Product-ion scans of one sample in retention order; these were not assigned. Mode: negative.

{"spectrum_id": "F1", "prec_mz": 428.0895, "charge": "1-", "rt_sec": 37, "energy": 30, "mz": [112.985,113.989], "rel_int": [100,14]}

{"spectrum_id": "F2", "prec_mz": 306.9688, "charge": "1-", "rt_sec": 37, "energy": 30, "mz": [126.905,150.056,244.001,112.985,261.028,162.056,206.046,197.996,145.061,188.035], "rel_int": [100,6,6,4,4,4,3,2,1,1]}

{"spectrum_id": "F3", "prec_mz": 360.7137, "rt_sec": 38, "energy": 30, "mz": [152.043,151.040,126.905,360.715,153.045,136.016,137.020,112.986,92.026,180.067], "rel_int": [100,97,29,23,3,3,2,2,2,2]}

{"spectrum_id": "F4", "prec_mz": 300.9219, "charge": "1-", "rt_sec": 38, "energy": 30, "mz": [126.905,117.019,131.046], "rel_int": [100,2,1]}

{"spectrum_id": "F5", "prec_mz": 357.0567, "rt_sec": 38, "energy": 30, "mz": [112.985,145.062,89.024,135.030], "rel_int": [100,3,3,1]}

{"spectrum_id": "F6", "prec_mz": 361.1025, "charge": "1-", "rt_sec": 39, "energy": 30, "mz": [151.040,126.905,153.044,152.043,203.083,112.985,118.051,136.016,277.120,243.124], "rel_int": [100,48,39,38,3,3,3,3,2,2]}

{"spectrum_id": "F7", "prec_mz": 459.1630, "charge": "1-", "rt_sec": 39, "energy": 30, "mz": [145.062,127.051,128.035,109.041], "rel_int": [100,19,4,3]}

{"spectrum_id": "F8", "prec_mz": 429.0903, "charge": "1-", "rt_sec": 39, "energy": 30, "mz": [112.985,114.990,113.989,114.055,261.028,345.229,115.040,145.062,126.904,241.039], "rel_int": [100,14,11,6,5,5,4,3,3,3]}

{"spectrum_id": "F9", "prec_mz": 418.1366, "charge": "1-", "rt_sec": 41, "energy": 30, "mz": [104.035,164.071], "rel_int": [100,2]}

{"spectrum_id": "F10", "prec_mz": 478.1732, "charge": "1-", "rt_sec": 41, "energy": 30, "mz": [164.071,147.045,164.039], "rel_int": [100,16,8]}

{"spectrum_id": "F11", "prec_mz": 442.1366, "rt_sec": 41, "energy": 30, "mz": [126.905,128.035,145.061,112.985,104.035,418.456,186.808,167.792], "rel_int": [100,78,2,2,1,1,1,1]}

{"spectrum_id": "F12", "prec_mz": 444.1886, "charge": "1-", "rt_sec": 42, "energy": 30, "mz": [130.087,130.051,128.959,151.040,126.905,86.024,112.985,88.040,129.055], "rel_int": [100,5,5,2,1,1,1,1,1]}

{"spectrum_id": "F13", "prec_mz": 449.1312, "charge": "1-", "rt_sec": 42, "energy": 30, "mz": [135.030,75.009,112.985,329.233,89.024,145.061,117.019,128.959,311.222], "rel_int": [100,6,6,4,4,2,2,1,1]}

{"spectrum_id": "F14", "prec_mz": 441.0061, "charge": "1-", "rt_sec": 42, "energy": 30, "mz": [126.905,145.062], "rel_int": [100,1]}

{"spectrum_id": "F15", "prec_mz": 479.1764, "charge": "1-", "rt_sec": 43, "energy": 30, "mz": [164.072,165.075,165.055,147.045,148.048,164.039,165.041,89.024,151.040,319.998], "rel_int": [100,63,23,20,11,8,7,4,4,3]}

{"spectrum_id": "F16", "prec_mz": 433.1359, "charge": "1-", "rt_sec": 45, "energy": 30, "mz": [119.035,118.051,241.073,119.054,376.140,112.985,89.024,145.061,335.653,175.025], "rel_int": [100,49,16,14,8,7,2,2,2,2]}

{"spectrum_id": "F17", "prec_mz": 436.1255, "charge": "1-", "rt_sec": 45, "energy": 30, "mz": [122.024,126.905,261.987,145.061,323.739,83.060,301.070,87.083,266.189,396.361], "rel_int": [100,8,8,7,7,6,6,6,6,6]}

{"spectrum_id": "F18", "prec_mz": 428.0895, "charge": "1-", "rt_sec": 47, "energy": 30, "mz": [112.985,391.344,154.062,293.787,335.897,181.165,97.064,269.324,351.237,330.902], "rel_int": [100,12,11,11,11,10,10,10,10,9]}

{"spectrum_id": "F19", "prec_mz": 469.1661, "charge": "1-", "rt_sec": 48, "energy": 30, "mz": [154.062,155.065,155.059,137.036,167.035,112.985,148.859,126.905,339.009,286.347], "rel_int": [100,48,8,5,3,3,3,3,3,2]}

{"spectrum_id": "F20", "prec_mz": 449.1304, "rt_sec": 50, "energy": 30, "mz": [135.030,329.233,311.222,75.009,89.024,112.985,91.040,211.134,329.209,117.019], "rel_int": [100,55,13,6,4,3,2,2,1,1]}

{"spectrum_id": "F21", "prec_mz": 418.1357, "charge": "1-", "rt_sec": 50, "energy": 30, "mz": [104.035,372.275,254.176,154.062,78.959,404.763,325.953,80.017], "rel_int": [100,5,4,4,4,4,3,3]}

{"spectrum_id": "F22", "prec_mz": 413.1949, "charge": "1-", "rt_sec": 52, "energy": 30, "mz": [329.233,211.134,229.144,171.103,139.112,311.222,329.210,345.227,293.212,249.090], "rel_int": [100,11,9,8,2,2,2,2,2,1]}

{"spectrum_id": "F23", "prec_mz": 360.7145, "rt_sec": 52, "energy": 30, "mz": [360.713,126.904,151.039,152.043,146.966,292.776], "rel_int": [100,56,46,44,18,16]}

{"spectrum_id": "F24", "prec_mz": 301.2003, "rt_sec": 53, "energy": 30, "mz": [269.045,242.058,211.040,241.050,283.061,224.048,255.066,166.027,225.056,151.040], "rel_int": [100,59,47,34,28,19,9,8,6,6]}

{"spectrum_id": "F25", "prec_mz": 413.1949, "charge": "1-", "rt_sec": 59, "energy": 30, "mz": [329.233,311.222,201.113,171.103,229.144,367.211,211.133,112.991,209.119], "rel_int": [100,6,5,4,4,3,3,3,2]}

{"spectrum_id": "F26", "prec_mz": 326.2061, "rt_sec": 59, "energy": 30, "mz": [290.184,210.122,326.205,246.195,201.112,225.189,184.142,216.260,110.024,142.843], "rel_int": [100,93,72,61,53,45,44,43,41,41]}

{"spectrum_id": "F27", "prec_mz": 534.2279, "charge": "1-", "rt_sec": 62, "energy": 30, "mz": [100.933,158.975,115.920], "rel_int": [100,45,2]}

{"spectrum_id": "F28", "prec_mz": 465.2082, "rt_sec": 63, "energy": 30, "mz": [329.233,351.215,148.832,112.985,89.024,148.839,148.846,148.825,148.853,148.818], "rel_int": [100,97,87,57,44,40,36,36,33,32]}

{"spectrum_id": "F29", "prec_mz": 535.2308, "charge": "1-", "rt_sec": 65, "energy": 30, "mz": [100.933,158.975,101.934,159.975,148.831,148.840,148.823,148.815,148.848,148.856], "rel_int": [100,40,40,20,17,9,8,7,6,5]}

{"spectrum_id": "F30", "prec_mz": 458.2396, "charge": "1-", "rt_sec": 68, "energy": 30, "mz": [154.062,296.231,93.090], "rel_int": [100,58,44]}

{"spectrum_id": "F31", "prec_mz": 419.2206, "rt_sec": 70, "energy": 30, "mz": [296.861,116.913,126.863,79.980,236.105,173.074,194.240,109.988,158.927], "rel_int": [100,94,89,87,87,84,82,82,80]}

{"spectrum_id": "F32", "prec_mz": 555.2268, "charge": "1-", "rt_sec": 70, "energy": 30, "mz": [100.933,158.975,535.169,291.857,163.973,533.049,199.094,188.803], "rel_int": [100,58,7,7,7,7,7,6]}

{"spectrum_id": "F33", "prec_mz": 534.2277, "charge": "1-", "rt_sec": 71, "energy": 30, "mz": [100.933,158.975,249.186,183.836,79.898,81.920], "rel_int": [100,44,5,5,4,4]}

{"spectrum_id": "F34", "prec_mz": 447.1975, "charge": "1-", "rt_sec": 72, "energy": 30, "mz": [311.223,112.985,174.956,379.210,293.212,333.205,233.115,152.996,420.231,120.904], "rel_int": [100,45,40,15,10,10,9,6,5,5]}

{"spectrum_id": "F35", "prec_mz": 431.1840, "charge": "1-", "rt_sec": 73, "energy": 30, "mz": [395.244,355.167,311.222,385.178,277.182,96.969,177.076,158.978,224.217,312.226], "rel_int": [100,57,38,38,16,14,10,9,7,7]}

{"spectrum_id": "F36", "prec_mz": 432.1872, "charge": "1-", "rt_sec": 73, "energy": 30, "mz": [396.246,356.171,100.934,348.388,189.107,113.048,95.922,308.672], "rel_int": [100,53,40,39,33,31,30,29]}

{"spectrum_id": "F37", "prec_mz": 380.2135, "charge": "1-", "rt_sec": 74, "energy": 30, "mz": [312.226,294.215,139.112,140.116,172.106,298.183,275.834,120.146], "rel_int": [100,27,13,11,10,9,8,8]}

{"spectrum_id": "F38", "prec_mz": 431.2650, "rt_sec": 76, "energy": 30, "mz": [355.168,385.179,395.245,311.222,152.996,96.969,164.902,121.965,169.187,96.960], "rel_int": [100,78,53,38,22,21,13,12,11,11]}

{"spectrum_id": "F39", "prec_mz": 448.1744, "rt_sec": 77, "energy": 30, "mz": [312.226,112.985,254.285,221.849,138.882,136.002,411.357,189.127,183.783,135.839], "rel_int": [100,78,28,27,25,25,25,24,24,23]}

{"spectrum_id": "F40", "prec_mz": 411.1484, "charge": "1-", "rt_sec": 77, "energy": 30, "mz": [116.928,100.933,322.051,99.925,146.938,96.970,100.926,411.146,92.916,262.303], "rel_int": [100,53,42,35,33,30,21,21,21,20]}

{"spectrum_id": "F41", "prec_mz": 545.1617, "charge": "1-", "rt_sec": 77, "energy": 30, "mz": [100.933,158.975,158.968,273.746,493.909], "rel_int": [100,42,7,6,5]}

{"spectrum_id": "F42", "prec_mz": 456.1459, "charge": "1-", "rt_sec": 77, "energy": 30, "mz": [100.933,99.926,411.148,144.923,116.928,322.052,416.326,279.724,393.139,285.219], "rel_int": [100,63,25,22,20,17,7,6,5,5]}

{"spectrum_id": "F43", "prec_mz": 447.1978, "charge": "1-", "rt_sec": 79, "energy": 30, "mz": [311.223,112.985,174.956,379.211,293.213,233.116,396.447,193.085,211.134,152.996], "rel_int": [100,62,38,18,17,15,7,7,6,6]}

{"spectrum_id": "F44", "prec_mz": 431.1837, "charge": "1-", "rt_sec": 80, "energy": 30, "mz": [355.168,385.178,96.969,395.243,158.978,107.948], "rel_int": [100,87,67,47,43,33]}

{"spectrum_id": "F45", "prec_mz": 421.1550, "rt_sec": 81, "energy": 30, "mz": [127.051,145.062,353.244,375.245,408.272,111.857,290.041,173.891], "rel_int": [100,98,81,44,35,34,33,32]}

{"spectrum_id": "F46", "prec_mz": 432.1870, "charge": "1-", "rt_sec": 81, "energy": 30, "mz": [313.239,299.847,154.125,348.835,82.001,179.027,348.398,292.259], "rel_int": [100,63,60,56,54,53,51,50]}

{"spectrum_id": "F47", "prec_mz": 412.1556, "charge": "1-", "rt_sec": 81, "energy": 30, "mz": [99.926,148.836,148.829,148.824,148.842,148.848,148.818,100.933,148.853,148.806], "rel_int": [100,16,15,11,10,9,8,7,7,5]}

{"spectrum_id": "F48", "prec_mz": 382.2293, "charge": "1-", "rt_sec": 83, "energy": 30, "mz": [314.242,224.099,223.095,129.092,296.231,297.153,336.224,318.213,352.248,202.116], "rel_int": [100,14,13,11,11,10,9,9,8,8]}

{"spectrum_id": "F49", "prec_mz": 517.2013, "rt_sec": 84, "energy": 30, "mz": [313.238,335.220,112.985,223.095,381.226,317.210,126.904,297.153,278.220,299.199], "rel_int": [100,69,69,29,19,17,14,10,10,8]}

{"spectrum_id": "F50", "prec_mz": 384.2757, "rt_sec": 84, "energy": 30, "mz": [173.487,100.380,213.385,171.374,79.533,327.864,150.177,184.974,79.540,80.774], "rel_int": [100,31,30,29,29,28,27,26,23,22]}

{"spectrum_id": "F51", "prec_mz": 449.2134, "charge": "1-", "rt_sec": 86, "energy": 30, "mz": [313.238,112.985,223.095,335.220,317.210,297.153,201.113,299.199,129.092,152.995], "rel_int": [100,40,38,35,12,8,4,3,3,2]}

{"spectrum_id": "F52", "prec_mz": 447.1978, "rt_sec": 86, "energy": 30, "mz": [174.956,311.223,112.985,311.169,121.925,193.085,242.943], "rel_int": [100,96,65,15,11,11,9]}

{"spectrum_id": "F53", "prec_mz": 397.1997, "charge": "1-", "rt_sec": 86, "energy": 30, "mz": [313.238,201.113,146.923,313.218,295.228,127.051,83.025,131.949,310.025,151.944], "rel_int": [100,27,9,6,6,5,5,5,4,4]}

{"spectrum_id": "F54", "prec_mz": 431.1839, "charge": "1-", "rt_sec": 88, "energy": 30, "mz": [293.211,96.969,307.694,158.977,129.998], "rel_int": [100,54,43,42,41]}

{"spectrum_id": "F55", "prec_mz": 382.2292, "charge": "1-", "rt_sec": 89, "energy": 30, "mz": [314.242,223.095,224.098,202.116,318.213,201.113,352.249,296.231,313.238,336.224], "rel_int": [100,22,21,17,15,11,11,10,10,8]}

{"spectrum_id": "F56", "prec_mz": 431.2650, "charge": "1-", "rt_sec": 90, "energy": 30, "mz": [293.212,152.995,96.969,158.978,94.924,146.113,395.242,95.967,237.293,201.824], "rel_int": [100,94,57,53,51,45,43,40,39,38]}

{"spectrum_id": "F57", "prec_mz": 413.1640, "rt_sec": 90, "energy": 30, "mz": [116.928,100.934,237.023,255.032,99.926,293.214,291.252,81.894,312.893,110.925], "rel_int": [100,83,58,46,46,35,33,28,28,27]}

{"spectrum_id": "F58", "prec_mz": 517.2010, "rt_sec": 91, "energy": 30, "mz": [313.238,112.985,335.221,223.095,277.218,381.225,278.221,408.491,297.152,152.995], "rel_int": [100,56,50,27,14,14,13,9,9,9]}

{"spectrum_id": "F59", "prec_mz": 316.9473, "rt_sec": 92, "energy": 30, "mz": [112.985,136.910,180.921,130.871,287.278], "rel_int": [100,3,3,3,2]}

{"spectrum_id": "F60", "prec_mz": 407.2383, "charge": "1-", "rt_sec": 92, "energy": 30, "mz": [148.832,148.844,148.826,148.839,148.820,148.850,148.856,148.814,186.938,387.905], "rel_int": [100,38,37,33,32,25,24,24,23,18]}

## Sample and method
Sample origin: Helicoverpa armigera
MS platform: Thermo Fusion Tribrid Orbitrap
Time: early response (0.5-6 h)
Treatment: artificial diet (control)
Medium: artificial diet
Material: whole larvae
Method: negative mode
Run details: sample source: Early
Project: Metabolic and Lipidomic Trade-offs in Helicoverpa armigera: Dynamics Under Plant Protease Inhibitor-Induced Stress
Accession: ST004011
